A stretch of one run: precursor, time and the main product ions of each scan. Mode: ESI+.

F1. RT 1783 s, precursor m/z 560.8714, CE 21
69.057,17
137.823,14
146.124,17
158.964,16
203.086,100
223.768,14
238.280,15
249.063,21
285.691,14
302.765,17
394.848,19

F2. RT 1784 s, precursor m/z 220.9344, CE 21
54.001,19
90.977,64
109.935,16
121.911,23
161.097,24
203.085,100
220.934,18

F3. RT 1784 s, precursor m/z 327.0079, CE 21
81.955,100
243.879,94

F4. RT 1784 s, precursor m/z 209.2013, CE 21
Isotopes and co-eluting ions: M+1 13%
61.942,2
90.939,2
150.843,2
203.085,11
209.201,100

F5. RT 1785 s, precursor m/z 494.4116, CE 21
57.539,72
59.362,74
69.812,86
77.283,89
121.487,100
204.791,74

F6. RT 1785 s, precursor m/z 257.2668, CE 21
54.057,7
78.061,7
85.880,7
196.005,10
232.033,8
257.267,100

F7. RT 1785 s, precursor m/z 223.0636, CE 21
105.070,20
169.815,21
203.085,99
223.064,100

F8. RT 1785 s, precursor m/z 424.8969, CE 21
131.121,16
158.964,68
163.909,13
203.085,100
424.897,61

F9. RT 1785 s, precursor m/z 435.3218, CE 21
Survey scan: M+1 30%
64.897,100
71.899,89
104.882,86
124.945,91
126.909,100
162.143,86
174.003,86
180.787,81
217.927,86
250.249,83
393.875,76

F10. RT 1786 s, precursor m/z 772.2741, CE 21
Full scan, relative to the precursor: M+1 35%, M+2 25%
189.801,67
196.068,68
237.800,71
295.104,90
772.271,100

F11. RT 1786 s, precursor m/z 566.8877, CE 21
61.881,95
62.401,89
66.121,99
90.580,85
102.766,79
108.476,85
206.275,92
234.258,92
258.352,89
372.990,100

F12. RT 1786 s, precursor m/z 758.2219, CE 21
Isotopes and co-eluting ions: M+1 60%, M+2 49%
149.045,7
167.055,4
221.085,5
225.043,6
239.094,6
281.051,15
299.062,32
341.017,6
355.071,13
359.029,16
415.036,16
429.089,16
503.107,10
758.221,100

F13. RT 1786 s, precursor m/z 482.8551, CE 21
80.948,24
108.979,21
203.086,100
206.052,24
478.044,21

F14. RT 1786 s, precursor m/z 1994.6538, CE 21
159.254,79
168.522,81
171.452,89
176.621,79
273.964,77
1773.101,100

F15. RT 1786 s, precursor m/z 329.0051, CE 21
56.035,16
144.864,18
151.885,18
176.864,16
203.085,100
256.774,16
300.110,17

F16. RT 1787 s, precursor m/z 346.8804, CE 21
64.058,15
71.044,21
80.948,16
82.974,17
99.987,16
128.841,18
145.886,16
198.207,18
203.086,100
219.146,21

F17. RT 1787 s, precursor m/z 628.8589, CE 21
112.997,84
180.171,88
193.108,81
262.712,87
440.456,93
473.006,83
544.126,80
596.292,100

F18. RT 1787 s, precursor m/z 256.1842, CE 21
70.002,1
194.009,9
202.068,1
203.085,7
256.184,100

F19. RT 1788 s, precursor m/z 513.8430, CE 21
55.086,20
202.078,100
203.085,22
254.997,18
276.345,18
298.166,20
443.373,20
445.487,18

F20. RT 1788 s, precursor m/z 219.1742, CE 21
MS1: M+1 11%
194.014,7
202.077,47
219.174,100

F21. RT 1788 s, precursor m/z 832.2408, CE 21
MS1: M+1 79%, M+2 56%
121.948,5
137.111,6
174.827,6
202.078,29
221.085,17
225.044,7
239.095,9
281.051,9
299.062,23
355.070,55
415.038,8
472.805,7
584.164,6
832.240,100

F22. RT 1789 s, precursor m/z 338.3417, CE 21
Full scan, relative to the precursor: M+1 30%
60.894,13
189.919,13
202.078,49
203.086,17
338.342,100

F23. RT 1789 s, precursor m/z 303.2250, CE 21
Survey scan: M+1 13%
69.989,23
79.921,23
102.128,58
193.051,21
202.078,100

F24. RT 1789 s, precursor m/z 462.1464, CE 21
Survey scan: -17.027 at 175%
56.575,16
62.863,16
96.679,17
101.204,13
105.376,14
115.485,14
117.343,14
126.799,16
195.721,16
202.077,100
210.242,15
225.616,15

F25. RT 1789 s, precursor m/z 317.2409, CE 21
102.128,55
127.075,22
202.078,100
291.244,20

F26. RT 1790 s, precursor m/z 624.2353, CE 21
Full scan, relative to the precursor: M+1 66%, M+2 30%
198.946,45
221.084,70
239.095,75
267.249,44
382.403,44
412.724,44
624.236,100

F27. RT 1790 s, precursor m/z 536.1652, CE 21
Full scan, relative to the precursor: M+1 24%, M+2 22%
103.894,32
125.049,35
294.872,35
299.061,100
304.037,35
326.006,35
332.151,40
384.188,35
466.673,34
536.162,83

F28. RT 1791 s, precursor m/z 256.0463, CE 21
53.016,9
69.089,9
69.933,8
80.046,9
194.009,80
208.131,10
256.046,100

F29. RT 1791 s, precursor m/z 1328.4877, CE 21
166.925,65
671.763,89
675.590,68
897.546,80
1015.672,70
1031.832,74
1214.046,78
1279.120,100

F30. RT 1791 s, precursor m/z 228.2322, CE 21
90.032,7
141.016,7
151.925,7
198.802,7
203.085,50
228.232,100

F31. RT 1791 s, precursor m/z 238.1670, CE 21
77.112,9
80.044,9
131.086,17
132.089,26
203.085,58
238.167,100

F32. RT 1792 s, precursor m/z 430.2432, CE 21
98.984,29
111.914,29
158.964,100
430.243,50

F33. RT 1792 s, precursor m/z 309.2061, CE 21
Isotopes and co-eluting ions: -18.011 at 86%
76.086,43
121.860,41
158.834,47
196.246,63
221.118,44
250.178,51
261.015,44
269.705,42
309.207,100

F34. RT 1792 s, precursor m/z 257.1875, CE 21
119.966,10
167.961,11
257.188,100

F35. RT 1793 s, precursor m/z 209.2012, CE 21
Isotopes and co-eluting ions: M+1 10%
81.968,2
149.023,3
161.861,2
209.201,100

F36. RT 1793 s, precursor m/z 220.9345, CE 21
90.977,100
113.916,37
151.074,29
193.122,51

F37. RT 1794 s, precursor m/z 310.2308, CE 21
57.948,21
59.998,19
76.066,21
125.107,23
144.833,22
207.186,24
221.163,20
268.747,19
310.231,100

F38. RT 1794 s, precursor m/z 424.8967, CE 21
135.039,21
158.964,100
203.085,86
268.840,18
288.922,44
424.897,67

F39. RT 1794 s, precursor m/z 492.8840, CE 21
64.087,7
102.128,100
158.964,16
167.125,7
187.073,6
249.781,7
302.000,6
382.266,7
400.422,6
423.010,7
492.883,11

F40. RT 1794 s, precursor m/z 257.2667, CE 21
64.953,11
117.981,10
148.013,8
163.969,8
203.085,47
257.267,100

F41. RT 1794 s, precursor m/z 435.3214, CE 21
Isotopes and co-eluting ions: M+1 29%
86.882,87
366.223,96
381.215,100
401.190,97

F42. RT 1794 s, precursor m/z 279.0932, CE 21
67.897,11
80.948,13
149.023,100
167.034,33
203.086,54
279.093,65

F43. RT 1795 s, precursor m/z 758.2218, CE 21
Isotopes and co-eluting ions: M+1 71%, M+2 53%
149.045,7
167.056,6
203.085,18
221.085,7
225.043,7
239.095,8
281.051,12
299.062,26
355.070,14
359.028,14
415.036,16
429.089,14
503.106,14
758.221,100

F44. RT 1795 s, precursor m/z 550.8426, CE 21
66.123,73
80.948,100
82.809,77
101.344,80
172.373,75
271.494,90
506.430,87

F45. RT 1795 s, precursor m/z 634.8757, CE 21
70.948,13
158.977,14
181.073,14
203.086,100
295.277,13
461.773,16

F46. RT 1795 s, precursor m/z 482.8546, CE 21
56.051,19
80.948,17
203.085,100
218.981,17
240.977,16
430.231,15

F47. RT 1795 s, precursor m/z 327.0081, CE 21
59.972,15
69.962,15
81.014,17
84.104,17
105.082,15
107.853,14
128.089,14
147.008,14
203.086,100

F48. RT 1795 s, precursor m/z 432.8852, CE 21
82.885,16
98.984,29
203.086,100
432.883,21

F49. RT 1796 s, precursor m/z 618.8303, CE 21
78.905,13
80.948,16
84.108,14
88.074,12
203.086,100

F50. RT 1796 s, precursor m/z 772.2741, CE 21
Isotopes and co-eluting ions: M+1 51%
147.936,58
157.204,64
356.437,64
387.172,57
614.965,59
772.277,100

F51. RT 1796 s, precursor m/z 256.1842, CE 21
102.119,2
112.081,2
119.102,2
194.009,11
228.125,2
256.184,100

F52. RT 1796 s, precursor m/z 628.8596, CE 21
66.908,16
78.994,17
158.964,18
170.118,16
203.085,100
297.265,17
302.875,17
335.684,15
372.107,16
450.245,16
494.255,15

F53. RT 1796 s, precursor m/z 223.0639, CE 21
149.023,31
153.825,14
195.027,14
203.085,77
223.063,100

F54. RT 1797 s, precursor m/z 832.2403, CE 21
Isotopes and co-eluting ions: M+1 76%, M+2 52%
149.045,8
203.085,32
221.085,8
239.094,7
245.287,6
263.103,6
271.743,6
281.050,7
299.062,22
355.069,64
359.030,8
415.039,12
784.134,7
832.240,100

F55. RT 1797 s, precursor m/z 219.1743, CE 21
60.045,7
80.018,7
127.835,7
177.091,8
187.099,8
203.085,39
219.174,100

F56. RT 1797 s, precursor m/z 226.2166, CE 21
83.080,12
90.977,26
154.159,23
177.053,13
181.100,13
226.217,100

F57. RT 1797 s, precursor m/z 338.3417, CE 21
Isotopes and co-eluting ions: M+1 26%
64.995,13
129.930,12
201.789,11
203.085,74
244.732,11
338.342,100

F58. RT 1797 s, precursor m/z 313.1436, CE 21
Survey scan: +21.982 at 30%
61.887,81
70.064,97
87.873,74
91.054,99
124.972,100
194.170,81
205.832,79
224.223,100
299.063,89

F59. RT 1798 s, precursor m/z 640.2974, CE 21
91.335,80
104.434,89
111.201,81
154.450,92
369.116,100

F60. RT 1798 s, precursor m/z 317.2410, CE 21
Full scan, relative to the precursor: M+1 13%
50.018,25
66.020,24
74.041,24
102.128,100
251.176,22
262.105,24
309.927,27

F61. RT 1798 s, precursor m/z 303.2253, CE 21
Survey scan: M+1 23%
65.016,50
66.017,54
87.873,50
102.128,100
110.048,51
135.164,62

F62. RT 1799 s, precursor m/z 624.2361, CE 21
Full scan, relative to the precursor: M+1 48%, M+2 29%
93.037,32
202.066,51
205.945,39
221.085,48
295.103,75
327.096,40
502.381,39
563.608,30
624.235,100

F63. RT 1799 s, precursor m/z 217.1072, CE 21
122.044,6
129.979,7
131.856,6
155.070,16
173.081,19
217.106,100

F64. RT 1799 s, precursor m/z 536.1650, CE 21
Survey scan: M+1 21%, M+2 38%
149.045,26
156.074,30
158.965,23
188.809,27
205.251,23
253.236,24
299.061,43
463.775,26
536.166,100

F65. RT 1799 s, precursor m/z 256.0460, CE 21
99.941,9
194.009,81
256.046,100

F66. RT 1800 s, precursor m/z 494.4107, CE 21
62.962,21
70.504,22
82.928,20
93.443,19
100.514,19
101.834,23
105.422,26
149.367,20
203.085,100
229.622,18

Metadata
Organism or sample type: Homo sapiens; human cytomegalovirus
Acquired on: Thermo Orbitrap Exploris 240
Preparation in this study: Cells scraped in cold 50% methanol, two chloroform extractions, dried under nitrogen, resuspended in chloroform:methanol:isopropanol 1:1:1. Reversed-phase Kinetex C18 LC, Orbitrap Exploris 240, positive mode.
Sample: material: cultured primary fibroblast cells; time: 72 hours post infection; method: positive mode, reversed phase C18; treatment: HCMV infection with vehicle (water); strain: primary human foreskin fibroblasts (HFF)
Dataset: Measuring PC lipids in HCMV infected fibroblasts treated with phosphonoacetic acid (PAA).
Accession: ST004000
